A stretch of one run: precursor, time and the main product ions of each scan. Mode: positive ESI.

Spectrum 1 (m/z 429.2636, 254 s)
159.115 / 9
175.027 / 9
179.000 / 10
200.066 / 9
214.045 / 10
224.113 / 9
250.917 / 9
263.067 / 14
299.151 / 11
301.095 / 9
306.097 / 12
306.961 / 11
327.070 / 10
328.067 / 9
357.975 / 10
363.123 / 12
371.262 / 11
373.023 / 13
378.981 / 11
395.111 / 10
420.129 / 12
429.257 / 100

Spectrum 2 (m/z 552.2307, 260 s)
226.750 / 4
337.183 / 4
395.227 / 35
396.234 / 4
413.237 / 62
414.240 / 19
415.250 / 4
431.247 / 24
432.248 / 6
449.257 / 9
493.195 / 28
494.186 / 5
507.955 / 5
511.201 / 27
512.201 / 6
513.243 / 5
529.215 / 100
530.064 / 5
530.218 / 34
531.209 / 7
533.199 / 5
547.222 / 7

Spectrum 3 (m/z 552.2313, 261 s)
161.125 / 4
267.091 / 3
395.224 / 14
396.231 / 7
413.239 / 45
414.239 / 9
415.235 / 6
431.248 / 25
432.249 / 10
449.249 / 4
450.260 / 3
493.195 / 17
494.197 / 13
511.202 / 35
512.210 / 4
513.199 / 4
529.167 / 8
529.218 / 100
530.212 / 26
531.226 / 9
547.218 / 3
548.232 / 8

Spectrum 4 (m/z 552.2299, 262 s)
136.923 / 5
147.112 / 4
201.168 / 5
269.103 / 6
395.226 / 33
396.225 / 5
413.237 / 68
414.239 / 19
415.239 / 6
431.243 / 29
432.249 / 7
450.255 / 4
493.195 / 23
494.197 / 11
495.194 / 6
511.200 / 29
512.213 / 8
513.215 / 4
529.138 / 5
529.213 / 100
530.215 / 24
531.213 / 11

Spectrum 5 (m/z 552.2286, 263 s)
164.155 / 3
175.146 / 3
269.104 / 4
395.231 / 20
396.230 / 8
413.237 / 65
414.238 / 17
431.244 / 18
432.249 / 14
449.260 / 4
493.192 / 28
494.199 / 3
511.203 / 33
512.213 / 8
513.194 / 5
513.228 / 4
529.136 / 6
529.214 / 100
530.218 / 32
531.209 / 5
532.219 / 4
547.219 / 4

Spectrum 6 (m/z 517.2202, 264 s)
142.937 / 100
144.932 / 22
147.111 / 6
149.139 / 7
159.115 / 6
177.052 / 8
188.078 / 6
217.197 / 11
229.195 / 8
272.886 / 7
287.092 / 6
323.272 / 6
335.109 / 8
397.266 / 8
411.054 / 6
431.249 / 7
434.174 / 6
435.280 / 7
463.141 / 6
479.214 / 6
481.416 / 7
517.225 / 68

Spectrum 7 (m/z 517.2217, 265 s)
135.102 / 4
142.938 / 100
160.953 / 4
182.049 / 3
337.173 / 3
339.200 / 4
356.124 / 3
357.278 / 11
358.282 / 4
404.943 / 4
412.937 / 4
413.236 / 4
418.319 / 4
426.059 / 5
427.045 / 4
462.282 / 5
466.705 / 4
479.718 / 4
488.229 / 5
505.724 / 5
515.096 / 4
517.219 / 33

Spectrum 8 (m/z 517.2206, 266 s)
85.026 / 5
120.064 / 4
125.093 / 4
142.937 / 100
143.937 / 4
160.958 / 4
203.179 / 4
284.171 / 5
285.150 / 3
335.134 / 5
357.276 / 6
358.302 / 3
382.335 / 4
415.053 / 5
425.656 / 5
438.256 / 4
448.088 / 4
472.804 / 4
489.225 / 3
496.048 / 5
515.258 / 5
517.227 / 48

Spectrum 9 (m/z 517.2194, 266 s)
135.083 / 7
142.938 / 100
143.934 / 6
147.124 / 8
149.135 / 10
161.129 / 8
162.093 / 8
162.134 / 6
181.112 / 6
187.146 / 6
256.903 / 6
357.286 / 11
381.266 / 5
435.264 / 11
437.271 / 5
444.169 / 5
447.228 / 6
449.183 / 6
460.990 / 7
485.052 / 7
515.329 / 6
517.220 / 64

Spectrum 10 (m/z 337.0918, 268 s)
96.041 / 52
115.087 / 48
135.054 / 46
148.095 / 71
162.111 / 100
179.100 / 63
202.165 / 69
229.053 / 90
231.093 / 60
248.008 / 58
271.082 / 63
273.939 / 60
287.079 / 52
293.969 / 71
304.935 / 56
310.204 / 50
317.096 / 56
323.913 / 54
324.802 / 50
329.671 / 67
331.182 / 58
334.826 / 48

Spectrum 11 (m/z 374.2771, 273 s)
119.085 / 4
131.085 / 4
133.101 / 3
145.102 / 3
159.117 / 6
171.117 / 3
199.148 / 5
213.163 / 10
227.181 / 5
239.180 / 11
241.195 / 3
245.156 / 9
254.202 / 8
255.208 / 4
273.184 / 5
319.243 / 4
337.253 / 6
338.254 / 3
355.264 / 100
356.266 / 33
357.271 / 5
374.278 / 10

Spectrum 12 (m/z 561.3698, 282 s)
95.007 / 63
147.115 / 56
161.110 / 54
162.109 / 80
203.179 / 56
248.904 / 50
285.258 / 74
317.110 / 54
324.833 / 72
337.262 / 50
341.015 / 52
343.022 / 54
345.079 / 78
367.341 / 50
368.340 / 56
385.357 / 52
386.997 / 100
444.008 / 72
495.021 / 74
514.149 / 74
538.987 / 59
540.002 / 65

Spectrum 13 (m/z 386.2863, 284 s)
85.029 / 6
109.097 / 12
136.005 / 5
144.106 / 7
161.046 / 7
165.163 / 7
183.171 / 12
184.179 / 8
198.907 / 6
212.150 / 6
214.871 / 7
246.007 / 7
250.915 / 5
255.213 / 6
261.317 / 6
285.170 / 6
351.101 / 7
365.008 / 6
368.185 / 8
381.654 / 7
384.263 / 7
386.290 / 100

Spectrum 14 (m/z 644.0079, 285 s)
120.089 / 6
188.871 / 6
282.900 / 8
297.122 / 9
317.061 / 6
354.995 / 6
355.105 / 8
381.109 / 6
430.901 / 8
480.653 / 8
537.010 / 8
546.793 / 7
555.013 / 7
561.936 / 6
575.597 / 7
584.310 / 9
589.233 / 10
597.111 / 7
601.937 / 7
605.246 / 7
619.063 / 6
644.013 / 100

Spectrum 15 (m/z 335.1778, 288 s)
79.048 / 52
135.114 / 63
150.068 / 69
152.985 / 52
189.114 / 50
198.155 / 62
207.125 / 67
211.203 / 35
225.057 / 52
229.136 / 50
258.887 / 50
263.073 / 35
286.140 / 35
289.049 / 38
290.145 / 44
292.208 / 54
294.367 / 54
311.997 / 50
319.157 / 38
324.177 / 48
327.674 / 65
331.206 / 100

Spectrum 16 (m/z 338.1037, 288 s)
87.029 / 21
114.095 / 27
130.086 / 29
183.997 / 15
188.000 / 26
197.865 / 18
234.038 / 18
235.155 / 24
268.153 / 21
278.195 / 24
296.150 / 18
301.946 / 20
310.202 / 15
310.924 / 19
320.172 / 23
328.159 / 19
329.173 / 20
333.218 / 17
334.117 / 13
336.117 / 16
338.107 / 100

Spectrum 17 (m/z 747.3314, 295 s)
122.937 / 8
147.138 / 10
238.111 / 8
240.128 / 14
241.139 / 8
258.946 / 9
269.053 / 8
271.147 / 9
283.146 / 11
299.141 / 100
347.043 / 8
366.137 / 9
457.164 / 17
461.187 / 32
462.187 / 17
479.217 / 9
521.175 / 9
680.223 / 8
744.170 / 8
744.290 / 8
745.346 / 14
747.327 / 8

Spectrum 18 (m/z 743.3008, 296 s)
156.002 / 10
210.096 / 10
241.136 / 17
251.115 / 13
287.141 / 10
297.122 / 15
299.139 / 100
300.142 / 22
348.115 / 10
372.982 / 11
386.084 / 14
395.667 / 12
427.165 / 11
442.383 / 10
458.193 / 13
461.194 / 28
469.546 / 12
585.286 / 10
622.024 / 10
648.610 / 10
691.913 / 11
700.059 / 11

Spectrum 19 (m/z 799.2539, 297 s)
185.130 / 8
191.039 / 8
297.124 / 9
299.136 / 10
307.095 / 8
313.126 / 8
343.117 / 9
355.100 / 55
356.112 / 16
361.111 / 11
475.175 / 9
489.029 / 8
538.513 / 14
542.084 / 8
552.417 / 8
623.214 / 10
624.216 / 11
641.227 / 100
642.228 / 43
645.231 / 11
699.942 / 8
761.155 / 10

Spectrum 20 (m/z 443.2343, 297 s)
114.907 / 7
143.084 / 5
163.051 / 6
165.093 / 5
177.009 / 6
207.009 / 5
222.163 / 5
242.145 / 7
258.027 / 5
277.215 / 6
288.826 / 6
327.807 / 6
345.025 / 5
351.880 / 7
387.351 / 6
388.799 / 7
399.171 / 18
400.171 / 7
403.392 / 7
405.490 / 5
428.817 / 5
443.238 / 100

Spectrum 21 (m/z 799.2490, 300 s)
101.072 / 10
241.134 / 11
246.802 / 11
267.042 / 10
281.054 / 10
301.136 / 14
329.117 / 13
337.082 / 18
343.102 / 29
355.100 / 67
356.097 / 15
392.216 / 10
510.102 / 11
623.227 / 25
641.131 / 13
641.227 / 100
642.236 / 44
643.224 / 12
657.397 / 10
707.281 / 11
723.998 / 9
799.252 / 15

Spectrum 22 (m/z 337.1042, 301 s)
82.055 / 5
85.033 / 7
124.087 / 6
131.084 / 4
134.030 / 7
149.102 / 6
162.915 / 6
187.094 / 8
201.017 / 10
201.118 / 5
209.149 / 5
222.148 / 6
234.897 / 5
240.998 / 7
245.101 / 5
306.672 / 5
327.221 / 6
328.902 / 5
329.180 / 7
329.672 / 5
331.218 / 14
337.103 / 100

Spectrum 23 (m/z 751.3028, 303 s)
175.030 / 7
246.763 / 8
257.972 / 7
272.111 / 9
299.138 / 16
437.193 / 100
437.435 / 10
438.195 / 41
439.194 / 13
453.016 / 8
462.055 / 9
462.887 / 8
531.237 / 7
544.159 / 10
549.039 / 7
570.996 / 9
582.263 / 8
591.018 / 8
620.116 / 7
686.444 / 7
689.659 / 7
749.485 / 7

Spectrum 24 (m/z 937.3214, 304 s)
173.022 / 6
224.096 / 7
239.119 / 10
299.140 / 100
325.009 / 7
347.212 / 6
454.047 / 7
457.153 / 9
475.171 / 49
476.172 / 19
565.772 / 6
583.256 / 12
622.032 / 7
643.264 / 7
761.316 / 7
764.328 / 7
831.982 / 6
874.088 / 8
876.084 / 8
894.621 / 7
935.311 / 6
937.334 / 11

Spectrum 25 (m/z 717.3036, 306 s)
86.094 / 5
117.996 / 6
225.110 / 5
239.115 / 12
240.124 / 5
262.882 / 6
299.081 / 6
299.140 / 100
300.147 / 18
365.896 / 6
419.468 / 6
431.182 / 36
432.190 / 9
488.990 / 5
514.007 / 5
538.837 / 5
585.279 / 13
586.290 / 8
651.036 / 5
660.961 / 5
677.213 / 5
688.080 / 6

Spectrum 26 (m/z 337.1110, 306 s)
85.028 / 38
121.061 / 38
144.100 / 49
155.107 / 41
157.997 / 39
162.098 / 62
184.857 / 36
215.995 / 33
231.127 / 29
233.061 / 38
241.009 / 39
248.949 / 31
250.947 / 56
268.144 / 31
276.989 / 43
289.997 / 36
297.038 / 34
304.947 / 52
312.217 / 39
329.682 / 100
335.181 / 44
335.228 / 29

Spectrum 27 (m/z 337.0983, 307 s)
87.047 / 63
99.986 / 67
125.023 / 54
146.103 / 84
151.153 / 86
158.928 / 84
175.137 / 63
179.065 / 51
180.102 / 47
193.132 / 81
199.069 / 51
245.904 / 70
246.074 / 54
247.118 / 47
268.062 / 47
287.053 / 58
298.171 / 65
307.967 / 51
313.005 / 60
313.150 / 95
313.220 / 65
330.684 / 100

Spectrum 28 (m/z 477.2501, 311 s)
82.942 / 15
243.862 / 11
247.953 / 9
299.127 / 11
305.132 / 11
337.215 / 9
353.166 / 13
395.913 / 10
396.749 / 13
398.119 / 9
411.161 / 10
413.118 / 11
413.238 / 35
416.332 / 17
430.181 / 10
431.252 / 35
432.259 / 10
441.716 / 9
449.260 / 100
449.744 / 11
450.270 / 30
467.269 / 16

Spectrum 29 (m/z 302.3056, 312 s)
106.046 / 8
120.984 / 8
121.049 / 5
145.101 / 8
153.096 / 7
154.939 / 7
155.930 / 10
165.046 / 10
186.020 / 7
190.998 / 8
213.916 / 7
222.938 / 8
237.077 / 7
242.036 / 7
244.084 / 12
245.074 / 10
269.772 / 9
283.020 / 5
288.918 / 9
302.309 / 100

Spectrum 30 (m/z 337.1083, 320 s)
81.069 / 10
85.024 / 6
105.046 / 5
117.999 / 6
136.029 / 4
197.857 / 7
216.901 / 5
242.879 / 4
247.137 / 8
261.034 / 5
265.142 / 7
270.093 / 8
273.116 / 5
295.201 / 6
302.171 / 10
308.905 / 5
311.898 / 7
319.217 / 8
320.166 / 4
323.027 / 5
330.132 / 4
337.108 / 100

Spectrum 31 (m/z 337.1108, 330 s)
74.999 / 40
85.026 / 43
111.114 / 50
181.965 / 53
221.098 / 41
224.944 / 41
268.133 / 38
276.157 / 52
284.101 / 36
286.895 / 40
287.141 / 43
295.008 / 57
296.127 / 47
299.090 / 84
302.139 / 81
303.071 / 41
315.045 / 40
328.164 / 71
329.180 / 38
331.122 / 45
335.213 / 100
335.262 / 57

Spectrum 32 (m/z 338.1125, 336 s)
82.024 / 51
85.024 / 41
95.086 / 49
118.914 / 47
154.018 / 71
174.069 / 49
214.946 / 39
220.027 / 53
222.023 / 65
242.947 / 57
263.113 / 55
263.155 / 41
270.978 / 43
280.028 / 67
291.994 / 53
297.891 / 49
312.087 / 57
315.043 / 47
322.930 / 59
331.214 / 96
336.207 / 47
338.112 / 100

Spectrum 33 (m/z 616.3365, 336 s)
212.914 / 34
244.925 / 45
245.936 / 69
246.922 / 50
247.936 / 75
248.924 / 55
261.103 / 39
265.947 / 45
269.940 / 81
274.933 / 43
287.950 / 43
288.938 / 37
290.932 / 68
309.952 / 57
331.936 / 44
393.975 / 39
455.988 / 42
475.988 / 41
477.986 / 47
540.011 / 100
558.010 / 68
598.348 / 51

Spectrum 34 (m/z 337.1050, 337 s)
124.111 / 7
127.038 / 7
162.114 / 6
175.040 / 6
177.016 / 7
195.065 / 7
213.108 / 7
246.960 / 6
250.939 / 8
252.042 / 8
253.934 / 7
255.220 / 9
279.123 / 6
287.931 / 7
298.119 / 7
305.024 / 7
313.201 / 9
320.658 / 6
320.902 / 8
322.180 / 5
325.959 / 6
337.105 / 100

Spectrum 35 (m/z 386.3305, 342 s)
85.026 / 8
95.086 / 7
144.103 / 6
176.095 / 7
189.169 / 6
212.916 / 5
218.999 / 7
235.929 / 6
253.117 / 6
253.219 / 6
282.243 / 6
290.920 / 6
307.027 / 6
327.248 / 13
339.241 / 6
347.130 / 7
351.017 / 7
355.738 / 8
365.130 / 6
368.330 / 6
384.312 / 20
386.326 / 100

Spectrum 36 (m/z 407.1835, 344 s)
94.980 / 7
121.101 / 6
123.081 / 6
132.972 / 8
225.074 / 8
262.178 / 7
301.102 / 9
315.178 / 6
333.869 / 8
342.226 / 6
343.371 / 9
344.848 / 6
350.090 / 6
357.044 / 15
360.870 / 6
360.899 / 6
376.937 / 6
382.982 / 7
386.208 / 8
390.730 / 9
392.685 / 8
407.187 / 100

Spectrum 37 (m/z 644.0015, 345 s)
83.084 / 49
98.988 / 59
99.079 / 54
209.023 / 41
213.170 / 53
271.031 / 41
281.043 / 56
317.064 / 91
318.069 / 47
360.120 / 64
371.144 / 71
416.160 / 46
540.275 / 42
557.268 / 100
561.364 / 59
573.847 / 51
581.048 / 47
588.689 / 59
593.339 / 69
598.328 / 42
605.325 / 42
622.038 / 46

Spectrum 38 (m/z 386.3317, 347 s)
85.027 / 100
91.054 / 21
136.061 / 43
144.101 / 27
163.154 / 30
194.992 / 23
212.921 / 21
226.218 / 31
250.993 / 43
303.269 / 23
318.029 / 34
324.339 / 29
327.246 / 36
328.265 / 25
340.225 / 22
340.306 / 27
341.028 / 23
353.202 / 32
355.951 / 26
368.185 / 26
368.337 / 26
370.042 / 38

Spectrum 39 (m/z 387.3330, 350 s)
85.029 / 100
86.032 / 47
103.075 / 33
134.968 / 21
176.086 / 35
243.238 / 22
260.248 / 37
279.915 / 32
311.284 / 26
313.145 / 27
315.944 / 34
319.664 / 30
325.990 / 21
328.263 / 23
331.958 / 24
336.112 / 27
342.084 / 31
347.923 / 37
349.967 / 26
355.254 / 32
361.222 / 51
387.331 / 93

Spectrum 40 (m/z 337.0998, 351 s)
136.934 / 38
153.086 / 71
163.087 / 67
189.870 / 40
216.958 / 73
217.020 / 65
239.992 / 48
244.077 / 54
250.940 / 52
266.928 / 75
273.705 / 67
291.081 / 46
291.981 / 48
298.001 / 42
308.235 / 54
311.006 / 44
315.713 / 75
320.305 / 54
320.395 / 79
321.175 / 100
331.217 / 98
333.807 / 52

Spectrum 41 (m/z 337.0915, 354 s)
85.026 / 52
158.971 / 52
193.120 / 66
201.976 / 62
240.882 / 56
248.967 / 64
262.143 / 74
312.989 / 46
314.201 / 34
314.875 / 44
316.169 / 60
318.105 / 52
320.287 / 42
329.172 / 36
331.995 / 100
335.092 / 76
335.173 / 64

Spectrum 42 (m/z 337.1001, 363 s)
81.071 / 16
84.960 / 8
133.096 / 8
163.077 / 9
167.074 / 7
178.028 / 7
235.931 / 6
237.049 / 7
255.917 / 9
263.195 / 7
264.931 / 5
265.977 / 9
272.092 / 5
273.004 / 6
312.149 / 9
335.120 / 6
335.268 / 10
337.104 / 100

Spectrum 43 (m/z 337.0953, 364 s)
113.962 / 39
132.071 / 31
198.966 / 33
213.016 / 37
215.179 / 30
223.173 / 41
233.910 / 46
262.760 / 56
278.892 / 37
283.063 / 46
291.068 / 37
299.061 / 35
299.130 / 35
313.222 / 46
329.173 / 69
331.216 / 100
335.215 / 30

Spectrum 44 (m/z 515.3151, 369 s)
86.095 / 12
104.106 / 43
142.027 / 4
146.982 / 7
198.972 / 4
201.192 / 5
278.947 / 5
307.280 / 4
313.276 / 20
353.200 / 5
412.302 / 5
413.299 / 4
414.737 / 4
432.028 / 5
459.248 / 82
460.260 / 12
478.334 / 10
486.775 / 4
487.787 / 5
513.147 / 6
513.306 / 10
515.316 / 100

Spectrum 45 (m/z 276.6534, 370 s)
85.102 / 36
98.988 / 44
124.987 / 32
154.944 / 98
163.024 / 41
173.045 / 30
180.957 / 56
184.075 / 76
185.080 / 30
213.115 / 30
213.917 / 30
228.981 / 100
229.996 / 35
230.949 / 38
236.978 / 32
255.997 / 57
258.034 / 60
259.097 / 27
259.189 / 57
274.272 / 33
274.830 / 44
275.148 / 40

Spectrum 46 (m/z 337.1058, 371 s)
118.035 / 7
192.949 / 9
199.065 / 11
226.951 / 7
252.978 / 7
261.052 / 7
267.091 / 6
277.152 / 6
290.851 / 6
305.138 / 7
316.857 / 6
320.175 / 7
330.825 / 6
331.226 / 6
333.228 / 6
337.106 / 100

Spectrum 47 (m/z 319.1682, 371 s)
111.080 / 8
138.990 / 7
149.013 / 9
178.013 / 8
180.958 / 10
186.091 / 8
190.965 / 8
198.969 / 7
231.020 / 7
232.960 / 9
247.119 / 10
256.006 / 11
270.119 / 5
273.002 / 8
276.265 / 7
286.141 / 13
294.132 / 8
298.037 / 9
317.177 / 7
319.167 / 100

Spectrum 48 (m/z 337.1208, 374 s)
136.107 / 55
136.919 / 46
182.097 / 30
206.958 / 68
207.017 / 54
213.109 / 39
228.976 / 41
229.108 / 29
247.875 / 30
249.186 / 36
252.961 / 38
278.184 / 36
284.938 / 32
290.901 / 38
308.907 / 50
312.048 / 43
312.922 / 48
317.109 / 48
319.194 / 34
328.203 / 64
329.173 / 57
335.190 / 100

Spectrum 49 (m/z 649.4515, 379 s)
146.974 / 7
171.006 / 6
172.970 / 7
254.909 / 5
279.213 / 5
298.898 / 5
315.140 / 8
317.068 / 12
337.108 / 10
345.230 / 6
358.234 / 5
375.245 / 5
450.036 / 5
461.287 / 5
464.348 / 6
472.298 / 5
508.482 / 7
521.517 / 6
630.428 / 5
635.452 / 8
646.345 / 9
649.449 / 100

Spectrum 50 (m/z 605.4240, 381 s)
105.070 / 7
155.006 / 7
181.032 / 7
211.212 / 6
230.153 / 6
239.135 / 6
263.101 / 9
268.277 / 6
284.274 / 7
287.156 / 6
388.799 / 6
396.124 / 9
398.828 / 6
401.030 / 7
410.741 / 6
437.226 / 7
482.248 / 8
492.795 / 6
515.237 / 6
536.456 / 6
544.627 / 9
605.424 / 100

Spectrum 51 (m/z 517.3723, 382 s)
104.109 / 7
130.050 / 6
133.058 / 6
138.059 / 7
158.959 / 5
184.073 / 10
203.027 / 6
213.051 / 5
242.002 / 8
264.271 / 7
286.875 / 6
309.143 / 6
313.245 / 6
438.197 / 5
441.029 / 7
445.128 / 5
484.987 / 6
494.252 / 5
502.708 / 6
510.922 / 6
515.257 / 6
517.369 / 100

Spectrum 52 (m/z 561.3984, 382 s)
175.135 / 7
183.081 / 5
184.079 / 5
192.060 / 5
198.969 / 4
241.126 / 4
281.942 / 4
285.947 / 5
322.872 / 5
366.279 / 4
377.246 / 4
384.358 / 5
416.193 / 4
473.449 / 10
475.145 / 5
506.965 / 4
519.318 / 5
521.135 / 4
529.497 / 5
535.520 / 5
559.400 / 4
561.400 / 100

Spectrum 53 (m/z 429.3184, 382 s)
85.027 / 6
123.004 / 11
127.111 / 7
150.968 / 6
175.061 / 6
188.193 / 6
236.928 / 8
259.157 / 11
277.056 / 7
287.067 / 7
303.184 / 9
325.869 / 13
326.793 / 7
349.140 / 7
353.028 / 7
387.106 / 7
411.782 / 8
416.166 / 10
418.824 / 7
427.296 / 8
427.354 / 16
429.319 / 100

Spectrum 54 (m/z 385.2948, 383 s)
77.005 / 8
84.043 / 7
85.028 / 12
111.116 / 10
123.003 / 6
131.999 / 8
147.115 / 8
148.015 / 7
154.934 / 6
180.927 / 8
220.149 / 7
251.933 / 6
253.090 / 11
258.045 / 7
284.697 / 10
285.173 / 8
296.307 / 8
349.220 / 9
360.833 / 6
365.279 / 6
381.179 / 8
385.296 / 100

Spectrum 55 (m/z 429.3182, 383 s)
132.087 / 7
161.135 / 6
170.953 / 8
192.887 / 7
206.928 / 5
207.022 / 6
234.084 / 6
270.026 / 5
287.896 / 11
304.893 / 6
309.709 / 6
310.273 / 5
340.148 / 5
346.912 / 7
361.028 / 9
365.038 / 5
366.243 / 7
386.765 / 5
403.652 / 8
417.220 / 5
427.358 / 18
429.314 / 100

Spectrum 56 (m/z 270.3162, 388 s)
85.102 / 7
109.105 / 10
123.079 / 5
144.098 / 7
155.181 / 6
189.898 / 7
201.082 / 6
206.024 / 10
228.222 / 6
237.225 / 6
248.097 / 5
253.220 / 5
259.175 / 8
263.233 / 8
270.318 / 100

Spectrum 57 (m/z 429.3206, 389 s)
85.028 / 25
97.030 / 11
173.858 / 7
173.990 / 7
226.945 / 6
228.938 / 7
256.939 / 14
294.862 / 8
299.072 / 13
339.262 / 6
353.009 / 6
353.259 / 7
359.184 / 8
361.233 / 7
363.230 / 7
368.126 / 10
393.204 / 8
401.183 / 7
426.330 / 8
427.309 / 13
427.365 / 41
429.319 / 100

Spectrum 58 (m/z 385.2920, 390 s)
85.030 / 5
103.039 / 6
109.053 / 8
123.113 / 5
172.951 / 6
188.927 / 6
246.095 / 6
256.094 / 6
260.150 / 7
283.120 / 7
294.922 / 6
300.031 / 9
301.102 / 6
301.205 / 6
351.031 / 13
355.209 / 6
367.142 / 5
367.298 / 5
369.324 / 8
373.303 / 10
385.292 / 100

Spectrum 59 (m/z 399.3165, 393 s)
85.025 / 61
112.082 / 47
115.965 / 61
125.096 / 70
150.993 / 74
160.013 / 54
170.170 / 61
184.071 / 61
194.934 / 67
197.986 / 58
207.046 / 49
229.073 / 58
257.250 / 54
262.925 / 54
299.163 / 51
300.199 / 70
305.951 / 47
313.233 / 54
334.952 / 42
341.286 / 100
374.895 / 49
391.674 / 88

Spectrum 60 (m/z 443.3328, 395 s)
88.039 / 4
147.120 / 4
172.097 / 5
237.032 / 7
241.161 / 4
247.126 / 4
282.078 / 4
303.133 / 5
315.930 / 4
321.116 / 5
330.138 / 5
367.224 / 5
383.376 / 5
394.944 / 5
395.035 / 6
415.260 / 4
422.320 / 6
425.325 / 5
429.112 / 4
435.768 / 4
441.328 / 4
443.338 / 100

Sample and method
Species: Homo sapiens
Acquired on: impact
Extract: ethanol-water (9:1)
Method: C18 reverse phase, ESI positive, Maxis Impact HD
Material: feces
Clinical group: healthy
Time: day 2
Title: Malawi Legume Study
Tags: Stool, metabolomics
